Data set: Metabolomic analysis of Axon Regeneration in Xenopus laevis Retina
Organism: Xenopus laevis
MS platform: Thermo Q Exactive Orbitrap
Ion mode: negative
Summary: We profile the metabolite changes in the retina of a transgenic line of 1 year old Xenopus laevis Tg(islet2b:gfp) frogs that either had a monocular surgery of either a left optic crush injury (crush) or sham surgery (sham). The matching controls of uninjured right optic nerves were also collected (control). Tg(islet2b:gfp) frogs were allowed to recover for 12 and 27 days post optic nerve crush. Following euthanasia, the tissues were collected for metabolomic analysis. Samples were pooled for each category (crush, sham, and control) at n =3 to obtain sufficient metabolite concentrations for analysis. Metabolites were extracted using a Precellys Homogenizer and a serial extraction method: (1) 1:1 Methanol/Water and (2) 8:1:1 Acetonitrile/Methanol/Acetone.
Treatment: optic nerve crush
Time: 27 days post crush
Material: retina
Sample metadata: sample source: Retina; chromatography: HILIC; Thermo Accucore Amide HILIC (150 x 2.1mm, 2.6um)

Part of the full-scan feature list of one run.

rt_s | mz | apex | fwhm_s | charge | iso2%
514 | 92.927 | 5.5e3 | 7 | - | -
519 | 164.835 | 1.9e4 | 5 | - | -
519 | 134.864 | 6.3e3 | 6 | - | -
521 | 162.838 | 5.2e4 | 7 | - | -
521 | 80.974 | 3.4e4 | 4 | - | -
521 | 82.971 | 1.4e4 | 4 | - | -
521 | 102.956 | 1.4e4 | 7 | - | -
521 | 92.006 | 9.7e3 | 14 | - | -
521 | 82.953 | 8.2e3 | 5 | - | -
521 | 94.924 | 2.8e3 | 7 | - | -
522 | 180.972 | 2.1e4 | 4 | - | -
522 | 208.934 | 1.3e4 | 13 | - | -
522 | 134.864 | 9.8e3 | 4 | - | -
522 | 194.988 | 3.1e3 | 6 | - | -
523 | 210.931 | 4.0e3 | 9 | - | -
524 | 80.974 | 1.4e4 | 7 | - | -
525 | 172.087 | 4.5e4 | 7 | - | -
525 | 132.867 | 3.0e4 | 6 | - | -
525 | 248.960 | 3.0e4 | 6 | - | -
525 | 208.064 | 2.0e4 | 7 | 1 | -
525 | 170.870 | 2.0e4 | 5 | - | -
525 | 190.928 | 1.9e4 | 6 | - | -
525 | 172.867 | 1.4e4 | 6 | - | -
525 | 316.948 | 1.2e4 | 7 | - | -
525 | 170.943 | 1.2e4 | 7 | - | -
525 | 174.955 | 1.0e4 | 12 | - | -
525 | 127.000 | 9.8e3 | 6 | - | -
525 | 238.931 | 8.9e3 | 7 | - | -
525 | 128.958 | 8.5e3 | 7 | - | -
525 | 189.931 | 7.2e3 | 8 | - | -
525 | 113.988 | 5.5e3 | 9 | - | -
525 | 204.943 | 5.0e3 | 6 | - | -
525 | 119.034 | 4.7e3 | 4 | - | -
525 | 137.008 | 4.4e3 | 3 | - | -
525 | 129.975 | 4.4e3 | 9 | - | -
525 | 262.976 | 4.2e3 | 5 | - | -
525 | 264.934 | 4.2e3 | 5 | - | -
525 | 158.978 | 3.7e3 | 4 | - | -
525 | 326.903 | 2.9e3 | 6 | - | -
525 | 130.956 | 2.8e3 | 8 | - | -
525 | 159.844 | 2.8e3 | 15 | - | -
530 | 80.974 | 3.5e4 | 3 | - | -
530 | 102.956 | 1.4e4 | 4 | - | -
530 | 82.953 | 7.5e3 | 6 | - | -
530 | 170.870 | 6.3e3 | 4 | - | -
530 | 134.864 | 4.6e3 | 6 | - | -
530 | 158.990 | 2.8e3 | 17 | - | -
530 | 158.978 | 2.5e3 | 7 | - | -
537 | 190.928 | 2.0e4 | 6 | - | -
537 | 132.867 | 1.7e4 | 5 | - | -
537 | 82.953 | 8.2e3 | 5 | - | -
539 | 238.931 | 6.2e3 | 13 | - | -
539 | 137.008 | 3.1e3 | 12 | - | -
539 | 160.915 | 2.9e3 | 15 | - | -
541 | 180.972 | 4.1e4 | 8 | - | -
541 | 102.956 | 1.5e4 | 4 | - | -
541 | 134.865 | 1.1e4 | 7 | - | -
541 | 208.934 | 1.0e4 | 9 | - | -
541 | 128.958 | 8.8e3 | 6 | - | -
541 | 226.966 | 5.5e3 | 12 | - | -
541 | 148.949 | 4.6e3 | 12 | - | -
541 | 173.091 | 4.1e3 | 14 | - | -
541 | 182.896 | 4.1e3 | 10 | - | -
541 | 105.959 | 3.4e3 | 10 | - | -
541 | 187.860 | 3.1e3 | 10 | - | -
541 | 179.902 | 3.0e3 | 10 | - | -
541 | 242.943 | 2.9e3 | 10 | - | -
541 | 170.832 | 2.7e3 | 14 | - | -
541 | 128.877 | 2.7e3 | 8 | - | -
541 | 240.929 | 2.7e3 | 8 | - | -
541 | 196.946 | 2.6e3 | 15 | - | -
541 | 286.081 | 2.5e3 | 8 | - | -
541 | 136.909 | 2.5e3 | 10 | - | -
541 | 186.883 | 2.4e3 | 10 | - | -
541 | 119.946 | 2.3e3 | 13 | - | -
543 | 132.867 | 2.8e4 | 6 | - | -
543 | 190.928 | 2.8e4 | 6 | 1 | 7
543 | 170.870 | 2.7e4 | 12 | - | -
543 | 172.867 | 1.9e4 | 9 | - | -
543 | 158.978 | 1.7e4 | 10 | 1 | 16
543 | 134.864 | 1.7e4 | 10 | - | -
543 | 158.846 | 1.5e4 | 10 | - | -
543 | 180.899 | 1.1e4 | 10 | - | -
543 | 174.955 | 1.1e4 | 6 | - | -
543 | 92.006 | 9.5e3 | 7 | - | -
543 | 204.944 | 9.1e3 | 12 | - | -
543 | 119.034 | 9.0e3 | 6 | - | -
543 | 258.916 | 8.4e3 | 10 | - | -
543 | 136.862 | 8.0e3 | 8 | - | -
543 | 189.931 | 7.9e3 | 10 | - | -
543 | 104.953 | 6.7e3 | 8 | - | -
543 | 218.093 | 6.5e3 | 8 | - | -
543 | 172.993 | 5.2e3 | 9 | - | -
543 | 146.938 | 5.2e3 | 12 | - | -
543 | 92.927 | 5.1e3 | 9 | - | -
543 | 235.083 | 5.0e3 | 8 | - | -
543 | 248.887 | 5.0e3 | 8 | - | -
543 | 93.007 | 4.4e3 | 6 | - | -
543 | 126.880 | 3.9e3 | 9 | - | -
543 | 140.985 | 3.6e3 | 9 | - | -
543 | 326.903 | 3.4e3 | 12 | - | -
543 | 94.924 | 3.3e3 | 8 | - | -
543 | 136.861 | 3.2e3 | 10 | - | -
543 | 172.940 | 2.9e3 | 10 | - | -
543 | 174.864 | 2.6e3 | 8 | - | -
543 | 164.926 | 2.6e3 | 8 | - | -
543 | 257.919 | 2.6e3 | 8 | - | -
543 | 272.932 | 2.6e3 | 8 | - | -
543 | 84.950 | 2.5e3 | 17 | - | -
543 | 96.959 | 2.4e3 | 4 | - | -
544 | 172.087 | 4.7e4 | 8 | - | -
544 | 105.018 | 2.6e4 | 5 | - | -
544 | 248.960 | 2.1e4 | 7 | - | -
544 | 208.064 | 2.1e4 | 7 | 1 | 39
544 | 127.000 | 1.0e4 | 7 | - | -
544 | 170.943 | 9.6e3 | 12 | - | -
544 | 316.948 | 7.8e3 | 8 | - | -
544 | 262.976 | 4.9e3 | 8 | - | -
544 | 184.886 | 4.6e3 | 10 | - | -
544 | 194.988 | 4.2e3 | 10 | - | -
544 | 384.936 | 3.9e3 | 14 | - | -
544 | 330.964 | 3.6e3 | 8 | - | -
544 | 421.227 | 3.5e3 | 7 | - | -
546 | 158.990 | 2.6e3 | 13 | - | -
553 | 92.006 | 1.3e4 | 5 | - | -
553 | 82.953 | 8.1e3 | 6 | - | -
554 | 180.972 | 3.5e4 | 3 | - | -
554 | 190.928 | 2.6e4 | 5 | - | -
554 | 208.064 | 2.0e4 | 3 | - | -
554 | 158.978 | 1.9e4 | 3 | - | -
554 | 248.960 | 1.8e4 | 4 | - | -
554 | 134.864 | 1.5e4 | 6 | - | -
554 | 180.899 | 1.4e4 | 4 | - | -
554 | 127.000 | 8.6e3 | 3 | - | -
554 | 170.943 | 8.1e3 | 6 | - | -
554 | 174.955 | 7.4e3 | 3 | - | -
554 | 210.061 | 6.8e3 | 6 | - | -
554 | 172.993 | 6.5e3 | 4 | - | -
554 | 226.966 | 5.2e3 | 4 | - | -
554 | 235.083 | 4.1e3 | 6 | - | -
554 | 238.931 | 4.0e3 | 5 | - | -
554 | 179.902 | 3.6e3 | 15 | - | -
554 | 129.975 | 3.5e3 | 8 | - | -
554 | 87.709 | 2.8e3 | 5 | - | -
559 | 105.018 | 5.0e3 | 6 | - | -
560 | 80.974 | 2.2e4 | 3 | - | -
560 | 102.956 | 1.1e4 | 4 | - | -
560 | 189.931 | 4.8e3 | 5 | - | -
560 | 163.839 | 4.3e3 | 10 | - | -
560 | 384.936 | 3.0e3 | 15 | - | -
563 | 180.972 | 2.8e4 | 3 | - | -
563 | 105.018 | 2.0e4 | 3 | - | -
563 | 170.870 | 1.9e4 | 8 | - | -
563 | 158.978 | 1.8e4 | 4 | 1 | 17
563 | 248.960 | 1.7e4 | 4 | - | -
563 | 132.867 | 1.6e4 | 3 | - | -
563 | 172.867 | 1.2e4 | 6 | - | -
563 | 180.899 | 9.9e3 | 6 | - | -
563 | 134.864 | 9.8e3 | 6 | - | -
563 | 127.000 | 9.2e3 | 6 | - | -
563 | 204.944 | 7.7e3 | 6 | - | -
563 | 134.865 | 7.4e3 | 6 | - | -
563 | 119.034 | 7.4e3 | 4 | - | -
563 | 316.948 | 6.8e3 | 4 | - | -
563 | 258.916 | 6.8e3 | 6 | - | -
563 | 226.966 | 5.6e3 | 12 | - | -
563 | 172.993 | 5.2e3 | 8 | - | -
563 | 146.938 | 4.3e3 | 9 | - | -
563 | 136.862 | 4.2e3 | 8 | - | -
563 | 238.931 | 4.1e3 | 9 | - | -
563 | 208.934 | 4.0e3 | 9 | - | -
563 | 148.949 | 3.1e3 | 12 | - | -
563 | 184.886 | 2.9e3 | 12 | - | -
563 | 262.976 | 2.7e3 | 13 | - | -
563 | 326.903 | 2.6e3 | 13 | - | -
563 | 188.971 | 2.5e3 | 5 | - | -
563 | 421.227 | 2.4e3 | 15 | - | -
564 | 172.087 | 3.4e4 | 4 | 1 | -
564 | 208.064 | 1.5e4 | 4 | - | -
564 | 158.846 | 9.9e3 | 13 | - | -
564 | 194.988 | 3.9e3 | 7 | - | -
564 | 248.887 | 3.8e3 | 8 | - | -
564 | 113.988 | 3.8e3 | 9 | - | -
567 | 82.971 | 1.0e4 | 7 | - | -
569 | 105.018 | 3.1e4 | 5 | - | -
569 | 96.959 | 2.9e3 | 6 | - | -
569 | 107.993 | 2.7e3 | 9 | - | -
571 | 80.974 | 4.7e4 | 7 | - | -
577 | 82.971 | 4.4e3 | 4 | - | -
579 | 134.864 | 9.4e3 | 4 | - | -
579 | 128.958 | 3.7e3 | 3 | - | -
580 | 180.972 | 5.1e4 | 4 | - | -
580 | 172.087 | 4.9e4 | 5 | 1 | -
580 | 190.928 | 4.0e4 | 6 | - | -
580 | 170.870 | 3.6e4 | 5 | - | -
580 | 80.974 | 3.5e4 | 4 | - | -
580 | 132.867 | 2.9e4 | 4 | - | -
580 | 158.978 | 2.6e4 | 4 | - | -
580 | 208.064 | 2.6e4 | 4 | - | -
580 | 105.018 | 2.4e4 | 4 | - | -
